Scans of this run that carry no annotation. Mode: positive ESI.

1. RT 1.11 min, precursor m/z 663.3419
strong (>30%): 551.264 607.273
medium (5-30%): 336.073 449.189 495.170 496.232 536.151 549.272 552.233 607.627 608.214 608.387 627.647 640.318

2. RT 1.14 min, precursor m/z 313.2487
strong (>30%): 109.115 156.116 177.178 211.022 215.210 220.084 222.116 238.971 257.197 267.136 271.061 295.052 296.202 296.837

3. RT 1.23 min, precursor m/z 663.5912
strong (>30%): 551.225 607.330
medium (5-30%): 336.115 495.171 496.101 497.271 549.351 551.540 552.285 590.040 600.749 607.882 608.282 616.877

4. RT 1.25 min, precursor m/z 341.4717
strong (>30%): 137.039 187.053 204.022 223.928 283.867 285.077 295.150 300.855 306.272 307.272 322.035 322.186 322.897 339.662

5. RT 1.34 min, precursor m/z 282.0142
strong (>30%): 138.084 153.039 179.920 247.235 265.303
medium (5-30%): 109.084 135.149 163.086 182.084 213.928 245.114 260.272 263.046 263.245

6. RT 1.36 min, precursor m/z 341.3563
strong (>30%): 109.076 137.170 149.017 153.113 155.116 166.178 178.960 223.240 227.078 282.182 297.266 314.147 321.742 323.381

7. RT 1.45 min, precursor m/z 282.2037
strong (>30%): 180.042 247.175 263.175 265.206
medium (5-30%): 109.022 135.130 138.974 147.115 163.112 167.068 181.032 191.095 205.241 225.959

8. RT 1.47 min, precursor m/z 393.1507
strong (>30%): 251.103 267.099 268.082 269.181 335.305 372.804 377.244
medium (5-30%): 149.120 166.928 292.166 302.084 376.090 376.335 380.959

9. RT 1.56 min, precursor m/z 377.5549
strong (>30%): 159.064 251.059 252.191 361.228
medium (5-30%): 142.947 155.021 157.052 197.137 253.104 291.141 295.299 322.255 332.022 375.428

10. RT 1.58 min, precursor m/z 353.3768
strong (>30%): 164.989 214.912 285.005 334.096
medium (5-30%): 166.022 222.178 238.180 239.053 255.865 286.046 320.897 327.836 334.958 335.161

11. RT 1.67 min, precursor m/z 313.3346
strong (>30%): 102.996 123.132 172.219 227.273 228.116 257.303 295.155
medium (5-30%): 134.990 180.959 253.178 267.208 275.209 291.747 300.009

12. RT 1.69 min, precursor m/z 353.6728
strong (>30%): 165.050 214.965 217.000 284.934 334.180
medium (5-30%): 166.045 175.210 215.909 256.897 259.144 307.103 320.980 337.242 343.653

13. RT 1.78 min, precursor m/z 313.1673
strong (>30%): 109.061 159.178 295.183 297.035
medium (5-30%): 107.084 123.067 165.053 180.108 212.147 221.172 251.084 256.210 277.141 296.218

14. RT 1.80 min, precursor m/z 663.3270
strong (>30%): 495.233 551.317 552.289 607.326 608.340
medium (5-30%): 336.137 354.201 371.053 449.274 496.014 496.318 551.580 643.323 649.272

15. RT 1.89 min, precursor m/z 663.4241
strong (>30%): 495.221 551.273 552.300 607.328
medium (5-30%): 337.178 440.158 496.193 549.253 551.519 604.125 606.803 608.378 629.155 642.388

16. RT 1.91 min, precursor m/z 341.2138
strong (>30%): 199.210 229.161 238.930 285.165 313.237 324.119
medium (5-30%): 179.125 209.179 264.023 265.178 288.022 322.086 323.321 324.960

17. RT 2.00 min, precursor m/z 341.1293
strong (>30%): 107.053 109.146 231.773 247.148 253.083 281.092 282.262 285.260 303.116 305.210 312.178 314.241 322.199 323.135

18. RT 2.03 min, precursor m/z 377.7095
strong (>30%): 251.162 253.169
medium (5-30%): 157.101 159.164 160.084 171.075 183.044 197.083 199.023 210.049 213.191 309.309 333.184 360.234

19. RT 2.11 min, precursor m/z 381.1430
strong (>30%): 145.079 177.209 199.147 213.084 248.055 255.770 295.135 296.991 334.128 334.985 339.054 363.049 363.925 365.072

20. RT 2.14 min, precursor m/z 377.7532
strong (>30%): 171.111 197.109 251.159 252.131 253.186
medium (5-30%): 143.073 157.063 159.073 185.088 215.804 291.085 337.084 359.211 361.015

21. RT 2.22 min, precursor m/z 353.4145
strong (>30%): 165.080 214.994 285.001 330.147 334.163
medium (5-30%): 217.076 221.959 240.084 265.054 287.053 310.906 332.650 336.056 337.144

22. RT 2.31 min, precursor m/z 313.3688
strong (>30%): 100.116 123.071 125.053 215.147 239.107 256.043 257.124 267.254 291.013 295.178
medium (5-30%): 109.059 149.896 185.084 225.209

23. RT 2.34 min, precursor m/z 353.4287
strong (>30%): 165.055 214.897 215.898 285.007 320.967 325.151 334.115
medium (5-30%): 173.834 253.103 286.052 286.934 295.807 321.920 335.229

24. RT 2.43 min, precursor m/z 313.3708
strong (>30%): 109.128 137.108 172.173 228.209 237.178 238.245 253.147 254.178 257.223 267.960 295.195 296.254
medium (5-30%): 277.147 294.203

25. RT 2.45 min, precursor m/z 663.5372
strong (>30%): 551.312 607.288 608.306
medium (5-30%): 495.157 495.379 496.230 549.225 552.249 552.425 564.305 590.304 602.209 616.798 644.125

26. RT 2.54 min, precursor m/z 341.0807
strong (>30%): 180.959 236.991 239.220 247.178 265.183 279.241 281.209 294.834 304.709 305.024 314.167 322.369 323.167 324.124

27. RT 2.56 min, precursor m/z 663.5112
strong (>30%): 495.207 551.245 552.289 607.305 608.289
medium (5-30%): 336.275 450.119 485.991 495.366 496.243 549.134 645.688 646.306 650.480

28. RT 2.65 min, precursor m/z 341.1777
strong (>30%): 191.053 243.178 282.226 283.711 285.212 291.022 297.001 300.014 311.053 311.932 312.137 321.109 322.212 329.084

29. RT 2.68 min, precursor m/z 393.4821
strong (>30%): 268.086 376.261
medium (5-30%): 170.897 237.163 251.257 254.982 264.032 267.192 269.200 270.083 281.897 292.210 373.998 374.883

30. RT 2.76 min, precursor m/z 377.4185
strong (>30%): 251.111 252.083 293.124 357.991
medium (5-30%): 141.959 157.080 172.209 197.122 250.117 317.147 359.236 361.228 362.205 374.243

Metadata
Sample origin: Fungi
MS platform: amaZon X
Study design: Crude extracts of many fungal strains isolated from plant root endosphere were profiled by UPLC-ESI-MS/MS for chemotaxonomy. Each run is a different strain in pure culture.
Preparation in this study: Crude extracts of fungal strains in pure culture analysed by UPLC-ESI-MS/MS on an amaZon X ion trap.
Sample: method: UPLC-ESI-MS/MS, amaZon X; setting: root endosphere isolate; material: crude extract of pure fungal culture
Project: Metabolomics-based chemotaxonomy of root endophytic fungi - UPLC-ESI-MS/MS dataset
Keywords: Endophytes, Fungi
